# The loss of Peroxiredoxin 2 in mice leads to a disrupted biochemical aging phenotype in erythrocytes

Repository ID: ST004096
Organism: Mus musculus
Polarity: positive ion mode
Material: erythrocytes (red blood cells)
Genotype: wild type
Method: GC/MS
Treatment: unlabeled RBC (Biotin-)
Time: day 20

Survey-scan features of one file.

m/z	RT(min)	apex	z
324.7	16.57	9.0e4	-
431.1	16.57	6.0e4	-
339.3	16.58	6.0e4	-
205.3	16.58	1.8e5	-
340.4	16.58	1.2e5	-
119.1	16.58	1.2e5	-
130.6	16.58	7.1e4	-
430.1	16.58	7.1e4	-
194.1	16.58	6.5e4	-
279.7	16.58	6.4e4	-
399.3	16.59	7.5e4	-
203.3	16.59	7.1e4	-
428.8	16.59	8.1e4	-
204.3	16.60	8.9e4	-
295.1	16.60	6.6e4	-
135.0	16.60	9.4e4	-
103.0	16.60	7.3e4	-
163.0	16.60	6.8e4	-
177.1	16.61	1.0e5	-
326.1	16.61	9.6e4	-
134.2	16.62	7.5e4	-
285.0	16.62	6.9e4	-
249.0	16.63	1.2e5	-
430.1	16.63	9.5e4	-
264.7	16.63	9.3e4	-
146.5	16.63	2.1e5	-
210.3	16.63	7.4e4	-
117.1	16.64	6.6e4	-
327.1	16.65	1.6e5	-
55.1	16.66	7.6e4	-
220.5	16.66	7.4e4	-
77.0	16.66	7.0e4	-
324.1	16.66	6.6e4	-
279.1	16.66	6.0e4	-
339.8	16.66	5.9e4	-
340.6	16.67	1.9e5	-
190.3	16.67	1.0e5	-
131.3	16.67	9.0e4	-
338.9	16.67	6.3e4	-
116.8	16.67	6.1e4	-
96.6	16.67	1.3e5	-
401.2	16.67	7.7e4	-
133.4	16.68	1.1e5	-
66.1	16.68	7.4e4	-
148.9	16.68	1.1e5	-
221.1	16.69	2.2e5	-
268.2	16.69	7.0e4	-
163.0	16.69	7.6e4	-
95.6	16.70	8.0e4	-
72.0	16.70	9.4e4	-
253.1	16.70	8.2e4	-
194.2	16.72	6.7e4	-
203.2	16.72	6.6e4	-
132.8	16.72	1.7e5	-
222.9	16.72	6.5e4	-
78.2	16.72	6.2e4	-
133.9	16.73	9.0e4	-
324.7	16.73	8.6e4	-
197.3	16.73	6.5e4	-
165.2	16.73	6.3e4	-
77.1	16.74	6.3e4	-
340.1	16.74	1.0e5	-
279.3	16.75	7.4e4	-
266.8	16.75	1.1e5	-
134.9	16.76	1.0e5	-
295.2	16.76	8.4e4	-
356.1	16.76	6.8e4	-
326.5	16.77	6.5e4	-
280.2	16.78	1.5e5	-
78.0	16.78	7.0e4	-
57.1	16.78	7.1e4	-
115.0	16.78	6.4e4	-
253.1	16.78	6.4e4	-
326.0	16.78	9.4e4	-
278.1	16.78	6.8e4	-
415.1	16.79	9.7e4	-
146.3	16.79	8.3e4	-
117.0	16.80	8.8e4	-
204.6	16.80	8.2e4	-
131.1	16.80	8.0e4	-
250.9	16.80	7.0e4	-
134.8	16.81	8.2e4	-
132.2	16.81	6.1e4	-
203.3	16.81	6.0e4	-
250.2	16.81	5.9e4	-
190.1	16.81	7.1e4	-
146.7	16.82	2.0e5	-
356.2	16.82	6.6e4	-
339.8	16.82	1.1e5	-
283.9	16.82	5.9e4	-
145.9	16.83	6.5e4	-
264.6	16.83	6.5e4	-
97.1	16.83	8.3e4	-
86.9	16.83	7.8e4	-
177.1	16.84	1.5e5	-
189.5	16.84	7.5e4	-
251.1	16.85	8.3e4	-
430.2	16.85	8.8e4	-
146.7	16.86	2.8e5	-
96.2	16.86	2.1e5	-
